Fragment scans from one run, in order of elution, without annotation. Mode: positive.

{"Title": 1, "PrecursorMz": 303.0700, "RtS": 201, "mz_array": [303.071, 261.060, 260.067, 259.064], "intensity_array": [100, 85, 9, 2]}

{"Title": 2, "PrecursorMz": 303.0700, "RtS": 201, "mz_array": [261.068, 285.203, 286.202, 257.277, 243.137, 260.018, 267.212, 258.871, 275.300, 229.183, 177.155, 268.298, 215.228, 95.101, 228.124, 239.174, 245.197, 261.931], "intensity_array": [100, 53, 19, 7, 7, 6, 6, 5, 5, 5, 4, 4, 4, 3, 3, 3, 3, 3]}

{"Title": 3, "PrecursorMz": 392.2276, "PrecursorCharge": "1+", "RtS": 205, "mz_array": [375.244, 374.311, 357.196, 157.118, 113.112, 99.001, 97.108, 111.122, 332.217, 123.079, 373.300, 329.271, 127.066, 149.014, 101.076, 171.134, 356.310, 262.210], "intensity_array": [100, 78, 38, 30, 26, 25, 15, 15, 14, 13, 13, 12, 12, 12, 12, 11, 10, 10]}

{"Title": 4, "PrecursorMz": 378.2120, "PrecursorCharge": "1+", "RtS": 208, "mz_array": [360.222, 99.002, 361.131, 115.031, 157.005, 97.067, 101.063, 248.191, 113.022, 318.244, 343.237, 123.149, 141.044, 342.343, 171.096, 155.134, 315.261, 95.117], "intensity_array": [100, 80, 80, 52, 44, 39, 39, 37, 33, 25, 24, 23, 20, 18, 18, 17, 17, 15]}

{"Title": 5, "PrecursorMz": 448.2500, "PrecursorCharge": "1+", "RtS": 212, "mz_array": [431.205, 430.412, 318.166, 169.059, 413.220, 123.150, 99.044, 371.189, 115.063, 156.990, 403.257, 113.055, 141.123, 429.286, 204.100, 381.273, 125.029, 171.217], "intensity_array": [100, 39, 35, 30, 29, 20, 18, 18, 15, 15, 13, 12, 11, 10, 10, 10, 10, 9]}

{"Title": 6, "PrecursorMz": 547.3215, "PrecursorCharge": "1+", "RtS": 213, "mz_array": [529.401, 530.311, 417.270, 512.401, 528.727, 489.255, 487.221, 538.490, 459.332, 418.295, 449.213, 515.270, 471.317, 447.268, 427.123, 345.292, 357.121, 532.424], "intensity_array": [100, 98, 50, 29, 21, 19, 18, 17, 15, 13, 13, 12, 12, 10, 9, 9, 9, 8]}

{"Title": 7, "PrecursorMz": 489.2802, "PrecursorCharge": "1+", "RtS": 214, "mz_array": [480.866, 471.304, 472.217, 429.326, 454.307, 359.158, 391.033, 401.186, 443.348, 453.242, 470.509, 457.336, 431.251, 255.175, 283.239, 427.348, 425.269, 445.296], "intensity_array": [100, 93, 86, 25, 19, 18, 16, 15, 13, 13, 13, 11, 11, 10, 10, 10, 9, 9]}

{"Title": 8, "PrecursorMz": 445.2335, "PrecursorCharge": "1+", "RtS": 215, "mz_array": [271.205, 253.194, 427.289, 313.164, 255.118, 97.065, 147.120, 190.887, 341.312, 183.062, 292.324, 109.086, 411.345, 144.119, 238.885], "intensity_array": [100, 30, 13, 10, 10, 7, 6, 6, 6, 6, 6, 5, 5, 5, 4]}

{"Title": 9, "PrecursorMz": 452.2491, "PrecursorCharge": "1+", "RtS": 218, "mz_array": [434.246, 396.139, 388.241, 395.137, 435.327, 433.355, 113.053, 99.036, 157.138, 123.132, 115.079, 443.749, 392.254, 394.270, 416.216, 417.341, 321.296, 418.324], "intensity_array": [100, 99, 71, 37, 30, 20, 18, 14, 10, 10, 10, 9, 9, 8, 7, 7, 7, 6]}

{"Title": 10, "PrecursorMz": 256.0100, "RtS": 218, "mz_array": [239.107, 238.189, 237.150, 196.140, 137.070, 195.179, 220.190, 219.174, 209.196, 122.972, 210.173, 197.141, 198.247, 167.214, 181.235, 168.159, 213.166, 227.223], "intensity_array": [100, 77, 52, 33, 20, 18, 13, 12, 11, 9, 8, 8, 6, 6, 5, 5, 5, 4]}

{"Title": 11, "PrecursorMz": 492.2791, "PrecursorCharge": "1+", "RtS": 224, "mz_array": [474.393, 475.211, 362.223, 457.282, 432.282, 123.039, 156.999, 473.489, 113.046, 111.107, 248.076, 434.291, 141.086, 115.101, 456.302, 415.326, 287.191, 417.118], "intensity_array": [100, 83, 70, 40, 39, 35, 29, 27, 20, 15, 14, 13, 13, 12, 11, 10, 9, 9]}

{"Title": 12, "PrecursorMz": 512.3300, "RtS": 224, "mz_array": [184.073, 512.335, 104.107, 494.324, 258.110, 311.258], "intensity_array": [100, 65, 41, 14, 2, 1]}

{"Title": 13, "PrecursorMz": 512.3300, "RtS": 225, "mz_array": [494.328, 184.073, 495.311, 512.327, 503.243, 477.386, 449.409, 382.304, 451.895], "intensity_array": [100, 24, 11, 7, 2, 1, 1, 1, 1]}

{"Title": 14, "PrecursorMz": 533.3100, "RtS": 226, "mz_array": [515.402, 516.290, 524.770, 403.213, 498.338, 473.411, 501.344, 497.512, 514.559, 489.271, 459.304, 343.210, 435.158, 475.370, 457.358, 255.081, 401.341, 471.458], "intensity_array": [100, 81, 69, 39, 36, 26, 23, 22, 21, 21, 17, 17, 16, 16, 14, 11, 11, 11]}

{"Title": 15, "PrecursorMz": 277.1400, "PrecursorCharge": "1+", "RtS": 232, "mz_array": [203.074, 149.032, 205.046, 259.149, 221.084, 165.130, 57.083, 260.110, 219.111, 241.166, 231.164, 146.145, 249.145, 217.150, 235.200, 175.208, 123.076, 163.133], "intensity_array": [100, 83, 44, 20, 11, 4, 4, 3, 3, 3, 2, 2, 2, 2, 2, 2, 1, 1]}

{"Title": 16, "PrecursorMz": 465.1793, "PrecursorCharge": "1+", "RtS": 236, "mz_array": [433.177, 387.201, 409.143, 447.302, 331.201, 377.085, 405.279, 446.402, 369.212], "intensity_array": [100, 64, 41, 5, 4, 4, 2, 1, 1]}

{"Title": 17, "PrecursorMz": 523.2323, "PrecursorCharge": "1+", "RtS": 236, "mz_array": [505.398, 465.273, 463.184, 514.878, 504.525, 435.385, 491.243, 393.251, 506.317, 487.333, 349.214, 295.098, 407.244, 293.162, 323.277, 477.391, 423.248, 425.175], "intensity_array": [100, 85, 54, 35, 31, 26, 25, 23, 19, 18, 14, 13, 13, 13, 13, 13, 13, 13]}

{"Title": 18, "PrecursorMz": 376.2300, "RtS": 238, "mz_array": [359.257, 157.105, 341.092, 99.091, 321.053, 115.089, 123.068, 113.135, 169.157, 357.407, 125.085, 301.203, 313.259, 331.272, 229.201, 299.048, 111.084, 347.222], "intensity_array": [100, 50, 40, 38, 15, 9, 8, 8, 7, 6, 6, 5, 5, 5, 5, 5, 5, 5]}

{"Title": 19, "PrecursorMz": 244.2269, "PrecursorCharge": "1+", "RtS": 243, "mz_array": [100.092, 226.217, 227.252, 87.116, 167.201, 104.104], "intensity_array": [100, 79, 40, 15, 7, 6]}

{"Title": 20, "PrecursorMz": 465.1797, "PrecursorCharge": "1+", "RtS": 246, "mz_array": [433.145, 387.176, 409.085, 331.123, 433.750, 377.200, 447.250], "intensity_array": [100, 63, 32, 4, 3, 2, 2]}

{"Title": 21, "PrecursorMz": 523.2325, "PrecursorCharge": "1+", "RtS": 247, "mz_array": [465.206, 505.456, 463.301, 504.552, 393.306, 435.385, 351.236, 279.162, 506.425, 447.406, 337.249, 409.150, 487.526, 423.352, 449.283, 321.320, 481.278, 477.387], "intensity_array": [100, 32, 19, 18, 11, 11, 7, 7, 7, 6, 6, 6, 6, 5, 5, 5, 5, 5]}

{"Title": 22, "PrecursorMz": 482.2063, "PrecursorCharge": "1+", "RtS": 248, "mz_array": [465.258, 464.352, 463.230, 422.237, 447.283, 423.172, 352.262, 446.270, 421.296, 351.262, 419.401, 123.075, 237.222, 367.279, 393.326, 295.250, 424.274, 309.188], "intensity_array": [100, 38, 13, 10, 8, 6, 6, 5, 5, 5, 5, 5, 4, 4, 4, 4, 4, 4]}

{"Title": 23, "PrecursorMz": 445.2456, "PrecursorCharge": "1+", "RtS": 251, "mz_array": [427.289, 428.248, 429.144, 436.901, 385.204, 333.222, 399.311, 426.498, 410.206, 347.048, 409.231, 369.458, 357.208, 389.245, 387.321, 313.258, 341.191, 255.280], "intensity_array": [100, 60, 40, 27, 24, 15, 14, 12, 12, 9, 9, 9, 9, 8, 8, 7, 7, 7]}

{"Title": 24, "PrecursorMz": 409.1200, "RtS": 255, "mz_array": [377.046, 331.150, 391.248, 349.200, 377.799, 390.309, 353.147, 295.133, 373.284, 321.137, 351.300], "intensity_array": [100, 66, 9, 3, 2, 2, 2, 1, 1, 1, 1]}

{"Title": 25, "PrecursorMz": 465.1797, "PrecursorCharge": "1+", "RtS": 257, "mz_array": [433.131, 387.147, 409.089, 331.132, 433.903, 377.046, 387.835, 369.252], "intensity_array": [100, 62, 55, 4, 3, 2, 2, 1]}

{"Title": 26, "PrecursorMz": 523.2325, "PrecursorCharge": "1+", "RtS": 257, "mz_array": [465.089, 505.304, 463.139, 409.223, 365.169, 504.244, 351.130, 393.282, 449.339, 433.184, 506.432, 435.230, 488.334, 321.166, 307.163, 349.100, 424.890, 477.357], "intensity_array": [100, 38, 19, 10, 8, 8, 7, 7, 6, 6, 6, 5, 5, 5, 4, 4, 4, 4]}

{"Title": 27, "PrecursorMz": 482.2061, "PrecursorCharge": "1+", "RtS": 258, "mz_array": [465.220, 464.448, 463.355, 422.294, 352.222, 447.306, 419.387, 237.206, 421.272, 424.319, 446.319, 351.211, 393.224, 323.249, 436.495, 307.200, 437.352, 378.977], "intensity_array": [100, 29, 10, 6, 6, 5, 5, 5, 4, 4, 4, 3, 3, 3, 3, 3, 3, 3]}

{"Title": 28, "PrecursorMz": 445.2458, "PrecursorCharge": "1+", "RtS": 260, "mz_array": [427.299, 428.234, 429.104, 436.898, 385.247, 410.323, 399.286, 409.423, 255.163, 371.225, 387.224, 325.351, 341.257, 333.110, 426.341, 313.103, 357.245, 369.348], "intensity_array": [100, 77, 52, 27, 23, 20, 18, 18, 16, 14, 13, 11, 11, 11, 10, 9, 9, 9]}

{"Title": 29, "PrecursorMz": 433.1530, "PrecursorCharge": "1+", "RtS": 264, "mz_array": [377.110, 321.008, 347.089, 415.274, 147.024, 387.179, 416.345, 388.231], "intensity_array": [100, 19, 5, 4, 2, 2, 1, 1]}

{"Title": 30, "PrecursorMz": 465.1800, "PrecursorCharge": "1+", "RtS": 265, "mz_array": [433.171, 387.203, 409.146, 331.154, 377.134, 369.224], "intensity_array": [100, 63, 32, 4, 3, 1]}

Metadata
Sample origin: Homo sapiens
MS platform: LTQ Velos ETD
Clinical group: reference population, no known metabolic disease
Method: LC-MS/MS lipidomics positive mode
Material: blood plasma
Data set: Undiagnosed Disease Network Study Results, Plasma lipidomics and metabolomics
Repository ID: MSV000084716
